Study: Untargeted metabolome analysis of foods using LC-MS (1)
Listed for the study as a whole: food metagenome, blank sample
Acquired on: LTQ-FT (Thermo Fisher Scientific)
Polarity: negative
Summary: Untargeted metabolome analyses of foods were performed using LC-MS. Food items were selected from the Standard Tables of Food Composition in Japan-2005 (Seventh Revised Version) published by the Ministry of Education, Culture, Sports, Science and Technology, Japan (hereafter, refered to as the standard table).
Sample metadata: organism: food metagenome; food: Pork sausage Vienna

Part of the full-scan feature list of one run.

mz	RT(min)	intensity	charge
964.837	5.02	1.1e4	-
962.257	5.02	9.7e3	-
614.744	5.02	9.6e3	-
843.106	5.02	9.5e3	-
517.721	5.02	9.4e3	-
562.956	5.02	9.3e3	-
519.215	5.02	9.2e3	1
750.212	5.02	8.3e3	-
967.431	5.02	8.2e3	-
612.651	5.02	7.8e3	-
562.076	5.02	7.7e3	-
747.096	5.02	7.2e3	-
1120.629	5.02	7.2e3	-
959.692	5.02	7.0e3	-
561.200	5.02	7.0e3	-
1124.129	5.02	7.0e3	-
677.027	5.02	7.0e3	-
675.755	5.02	6.8e3	-
560.326	5.02	6.8e3	-
516.977	5.02	6.5e3	-
673.227	5.02	6.4e3	-
748.651	5.02	5.9e3	-
481.137	5.02	5.4e3	-
1122.377	5.02	5.2e3	-
1127.651	5.02	5.1e3	-
518.467	5.02	5.0e3	-
847.075	5.02	5.0e3	-
610.573	5.02	4.9e3	-
563.837	5.02	4.8e3	-
1125.888	5.02	4.7e3	-
518.841	5.02	4.5e3	-
839.174	5.02	4.4e3	-
613.696	5.02	4.0e3	-
846.079	5.02	4.0e3	-
520.717	5.02	3.9e3	-
559.455	5.02	3.7e3	-
483.724	5.02	3.6e3	-
1354.017	5.02	3.5e3	-
450.507	5.02	3.5e3	-
518.094	5.02	3.3e3	-
483.074	5.02	3.2e3	-
479.854	5.02	3.2e3	-
1343.906	5.02	3.2e3	-
480.495	5.02	3.2e3	-
615.796	5.02	3.2e3	-
482.104	5.02	3.1e3	-
481.781	5.02	3.1e3	-
560.763	5.02	3.1e3	-
564.722	5.02	3.0e3	-
960.973	5.02	2.9e3	-
841.136	5.02	2.9e3	-
671.970	5.02	2.9e3	-
562.516	5.02	2.8e3	-
674.489	5.02	2.8e3	-
845.086	5.02	2.8e3	-
745.549	5.02	2.7e3	-
751.778	5.02	2.7e3	-
1110.016	5.02	2.7e3	-
519.965	5.02	2.7e3	-
1129.421	5.02	2.6e3	-
840.154	5.02	2.6e3	-
352.853	5.07	3.7e3	-
728.467	8.39	3.5e3	1
529.336	9.03	3.6e3	-
864.286	9.77	2.7e3	2
216.135	9.82	3.7e3	-
841.284	9.82	3.0e3	2
760.257	9.86	3.3e3	2
226.103	9.94	1.5e4	-
1197.417	9.98	2.6e4	1
225.097	9.98	9.1e3	-
1359.471	9.98	6.6e3	1
1038.372	9.98	3.3e3	-
485.199	10.02	4.6e3	-
535.158	10.02	3.5e3	-
504.117	10.06	5.8e3	-
793.308	10.06	5.1e3	-
714.265	10.06	4.6e3	-
957.338	10.09	1.9e4	1
505.125	10.09	1.4e4	1
325.024	10.09	5.7e3	-
550.123	10.09	4.9e3	-
666.170	10.09	3.8e3	-
936.545	10.09	3.2e3	-
388.149	10.09	2.8e3	-
551.131	10.13	8.4e3	-
745.246	10.13	5.3e3	-
893.284	10.13	5.2e3	-
226.096	10.13	4.4e3	-
1055.338	10.13	4.3e3	-
729.237	10.13	3.6e3	-
442.242	10.13	3.6e3	-
1019.415	10.13	3.5e3	-
323.146	10.13	2.7e3	-
1037.370	10.17	9.9e3	-
1227.526	10.17	6.0e3	1
549.193	10.17	4.2e3	-
711.233	10.17	4.0e3	-
651.231	10.17	3.4e3	-
1065.472	10.17	3.4e3	-
1183.444	10.17	3.2e3	-
937.364	10.21	2.9e4	1
730.223	10.21	2.2e4	-
1099.417	10.21	1.6e4	1
297.120	10.21	1.2e4	1
903.418	10.21	9.4e3	1
469.204	10.21	8.9e3	-
631.257	10.21	8.5e3	1
1355.634	10.21	8.2e3	1
239.115	10.21	7.9e3	-
857.363	10.21	6.8e3	-
1261.472	10.21	6.0e3	1
690.556	10.21	5.6e3	-
1143.543	10.21	3.1e3	-
1130.029	10.21	3.0e3	-
1217.392	10.21	2.8e3	-
1129.526	10.24	2.5e4	1
465.222	10.24	2.4e4	1
695.310	10.24	1.1e4	1
677.312	10.24	1.0e4	1
725.273	10.24	6.2e3	-
715.259	10.24	5.7e3	-
935.542	10.24	5.7e3	-
549.195	10.24	5.2e3	1
480.174	10.24	4.4e3	-
627.274	10.24	4.2e3	-
369.141	10.24	4.1e3	-
891.323	10.24	3.9e3	-
828.223	10.24	3.5e3	-
941.363	10.24	3.3e3	-
667.178	10.24	3.2e3	-
744.238	10.24	2.9e3	-
595.247	10.24	2.8e3	-
225.097	10.27	1.8e4	-
533.257	10.27	4.3e3	-
729.268	10.27	3.7e3	-
712.243	10.27	3.2e3	-
709.437	10.27	3.0e3	-
447.211	10.27	2.9e3	-
1087.455	10.30	9.9e3	-
226.097	10.30	7.8e3	-
563.220	10.30	7.3e3	-
1283.453	10.30	6.9e3	-
887.325	10.30	6.3e3	1
1049.378	10.30	3.2e3	-
1121.400	10.33	3.2e4	-
861.347	10.33	2.6e4	-
1173.492	10.33	2.1e4	-
1207.436	10.33	1.9e4	1
1023.399	10.33	1.3e4	-
1151.510	10.33	1.1e4	-
489.162	10.33	8.5e3	-
681.284	10.33	7.0e3	-
939.416	10.33	6.7e3	-
735.291	10.35	3.2e4	-
983.381	10.35	2.5e4	-
1131.419	10.35	2.4e4	-
961.398	10.35	2.0e4	-
1195.473	10.35	1.7e4	-
951.316	10.39	2.4e4	-
779.245	10.39	1.7e4	-
941.298	10.39	1.3e4	-
1027.335	10.39	1.3e4	1
1113.370	10.39	1.2e4	-
712.312	10.39	9.4e3	-
531.146	10.39	8.1e3	-
617.192	10.42	2.8e4	1
703.228	10.42	2.7e4	1
865.281	10.42	2.4e4	-
845.237	10.42	2.2e4	-
1285.444	10.42	2.0e4	-
555.191	10.42	1.7e4	-
623.178	10.42	1.6e4	-
777.249	10.42	1.6e4	-
563.157	10.42	1.6e4	-
455.140	10.42	1.5e4	-
871.266	10.42	1.3e4	-
1095.320	10.42	1.3e4	-
957.352	10.42	1.2e4	-
803.278	10.42	1.1e4	-
1051.370	10.42	1.1e4	-
557.150	10.42	1.0e4	-
448.263	10.42	7.6e3	-
737.250	10.42	7.4e3	-
913.226	10.45	2.6e4	-
1241.316	10.45	2.6e4	-
771.215	10.45	2.3e4	-
933.268	10.45	1.7e4	-
1019.304	10.45	1.6e4	-
1093.326	10.45	1.5e4	-
941.212	10.45	1.4e4	-
847.234	10.45	1.4e4	-
873.225	10.45	1.3e4	-
1087.292	10.45	1.3e4	-
939.254	10.45	1.1e4	-
315.069	10.49	3.0e4	-
1049.201	10.49	2.9e4	-
981.213	10.49	2.6e4	1
733.123	10.49	2.4e4	-
693.123	10.49	2.3e4	-
839.203	10.49	2.2e4	1
1265.178	10.49	2.1e4	-
1001.257	10.49	2.0e4	-
767.119	10.49	1.8e4	-
665.136	10.49	1.6e4	-
753.166	10.49	1.3e4	-
1161.317	10.49	1.3e4	-
485.035	10.49	1.1e4	-
1007.241	10.49	1.0e4	-
1075.230	10.49	1.0e4	-
761.111	10.52	3.2e4	-
801.111	10.52	3.1e4	-
1077.188	10.52	2.3e4	1
631.145	10.52	2.3e4	-
1145.175	10.52	2.0e4	-
1117.188	10.52	2.0e4	-
1009.199	10.52	1.9e4	-
975.179	10.52	1.9e4	-
625.137	10.52	1.9e4	-
1185.175	10.52	1.4e4	-
424.950	10.52	1.2e4	-
597.149	10.52	1.2e4	-
869.098	10.56	3.0e4	-
1073.061	10.56	2.1e4	-
685.180	10.56	1.9e4	-
1333.164	10.56	1.5e4	-
659.101	10.56	1.3e4	-
721.112	10.56	1.2e4	-
889.142	10.56	1.0e4	-
824.972	10.60	2.7e4	-
915.107	10.60	2.5e4	-
690.533	10.60	2.2e4	-
927.037	10.60	2.1e4	-
1043.165	10.60	1.7e4	-
699.131	10.60	1.6e4	-
907.191	10.60	1.5e4	-
895.128	10.60	1.4e4	-
1051.080	10.60	1.0e4	-
1005.074	10.63	3.3e4	1
1237.025	10.63	2.5e4	-
1289.040	10.63	2.3e4	-
1006.953	10.63	2.3e4	-
858.968	10.63	2.2e4	-
791.061	10.63	1.8e4	-
785.975	10.63	1.7e4	-
963.116	10.63	1.5e4	-
842.118	10.63	1.3e4	-
759.152	10.63	1.3e4	-
553.023	10.63	1.2e4	-
1197.190	10.67	3.2e4	-
802.991	10.67	2.6e4	-
621.010	10.67	2.5e4	-
995.024	10.67	2.3e4	-
892.959	10.67	2.2e4	-
788.915	10.67	2.1e4	-
825.054	10.67	2.0e4	-
795.076	10.67	2.0e4	-
961.031	10.67	1.9e4	-
935.023	10.67	1.3e4	-
974.965	10.67	1.3e4	-
565.609	10.67	1.3e4	-
523.127	10.67	1.2e4	-
951.104	10.67	1.2e4	-
783.014	10.67	1.2e4	-
1221.050	10.70	3.2e4	-
790.980	10.70	2.7e4	-
1169.037	10.70	2.6e4	-
688.997	10.70	2.4e4	-
756.984	10.70	2.3e4	-
893.042	10.70	2.0e4	-
890.897	10.70	1.7e4	-
835.107	10.70	1.7e4	-
762.116	10.70	1.5e4	-
822.909	10.70	1.5e4	-
1097.008	10.70	1.3e4	-
757.067	10.70	1.3e4	-
859.051	10.70	1.3e4	2
670.979	10.70	1.2e4	-
468.897	10.74	2.7e4	-
926.956	10.74	2.4e4	-
678.948	10.74	2.2e4	-
870.979	10.74	2.2e4	-
780.928	10.74	2.1e4	-
754.921	10.74	1.9e4	-
789.172	10.74	1.9e4	-
994.942	10.74	1.9e4	-
800.946	10.74	1.9e4	-
430.065	10.74	1.8e4	-
878.965	10.74	1.7e4	-
686.934	10.74	1.7e4	-
960.947	10.74	1.6e4	-
824.807	10.74	1.6e4	-
1012.795	10.77	3.0e4	-
848.915	10.77	2.4e4	-
938.967	10.77	2.2e4	-
868.933	10.77	2.0e4	-
712.941	10.77	1.9e4	-
980.949	10.77	1.8e4	-
1003.318	10.77	1.8e4	-
994.893	10.77	1.7e4	-
647.039	10.77	1.5e4	-
558.587	10.77	1.5e4	-
1102.048	10.77	1.3e4	-
565.021	10.77	8.7e3	-
910.930	10.80	3.4e4	-
842.942	10.80	3.1e4	-
1176.924	10.80	2.6e4	-
594.854	10.80	2.6e4	-
798.815	10.80	2.5e4	-
638.981	10.80	2.4e4	-
1041.950	10.80	2.4e4	-
735.004	10.80	2.3e4	-
662.841	10.80	2.3e4	-
498.052	10.80	2.2e4	-
706.968	10.80	2.2e4	-
1003.011	10.80	2.0e4	-
730.828	10.80	1.9e4	-
841.264	10.80	1.8e4	-
588.885	10.80	1.7e4	-
776.984	10.80	1.6e4	-
727.087	10.80	1.5e4	-
747.873	10.80	1.5e4	-
445.035	10.80	1.1e4	-
944.808	10.83	2.9e4	-
746.935	10.83	2.2e4	-
789.191	10.83	2.2e4	-
513.023	10.83	2.1e4	-
934.791	10.83	2.1e4	-
921.950	10.83	1.9e4	-
916.904	10.83	1.7e4	-
715.026	10.83	1.4e4	-
882.909	10.86	3.4e4	-
690.547	10.86	3.1e4	-
1004.908	10.86	2.5e4	-
864.267	10.86	2.4e4	2
912.959	10.86	2.3e4	-
814.922	10.86	2.3e4	-
1014.942	10.86	2.1e4	-
818.261	10.86	2.0e4	-
552.445	10.86	2.0e4	-
810.979	10.86	1.9e4	-
957.140	10.86	1.9e4	-
756.818	10.86	1.6e4	-
688.832	10.86	1.5e4	-
424.960	10.86	1.4e4	-
449.382	10.86	1.4e4	-
945.294	10.88	2.0e4	-
383.056	10.88	2.0e4	-
450.789	10.88	2.0e4	-
400.909	10.88	1.9e4	-
856.905	10.88	1.6e4	-
760.237	10.88	1.5e4	-
936.922	10.88	1.5e4	-
520.843	10.88	1.3e4	-
455.139	10.88	9.9e3	-
394.600	10.92	2.0e4	-
1110.240	10.92	2.0e4	-
844.094	10.92	2.0e4	-
892.795	10.92	1.3e4	-
180.973	10.92	9.9e3	-
772.889	10.95	3.3e4	-
779.059	10.95	3.1e4	-
327.010	10.95	2.8e4	-
952.988	10.95	2.8e4	-
1020.978	10.95	2.2e4	-
665.066	10.95	2.1e4	-
783.741	10.95	1.7e4	-
1028.864	10.99	3.3e4	-
507.111	10.99	3.2e4	-
704.902	10.99	2.8e4	-
552.437	10.99	2.3e4	-
954.974	10.99	2.2e4	-
424.954	10.99	1.7e4	-
1151.374	11.03	3.4e4	-
690.506	11.03	3.3e4	-
390.901	11.07	3.3e4	-
638.989	11.07	2.0e4	-
254.926	11.07	1.8e4	-
578.806	11.11	3.4e4	-
533.004	11.11	3.2e4	-
488.878	11.11	3.1e4	-
720.950	11.11	2.9e4	-
789.165	11.11	2.8e4	-
424.937	11.11	2.1e4	-
460.350	11.11	1.6e4	-
1249.350	11.15	2.9e4	-
762.709	11.15	2.7e4	-
552.417	11.15	2.7e4	-
345.058	11.15	2.6e4	-
394.585	11.15	2.5e4	-
674.945	11.15	1.8e4	-
358.869	11.15	1.6e4	-
772.921	11.18	3.3e4	-
794.739	11.18	3.2e4	-
306.898	11.18	3.1e4	-
642.751	11.18	3.1e4	-
443.035	11.18	2.7e4	-
630.777	11.18	2.4e4	-
766.752	11.18	2.2e4	-
636.784	11.20	3.3e4	-
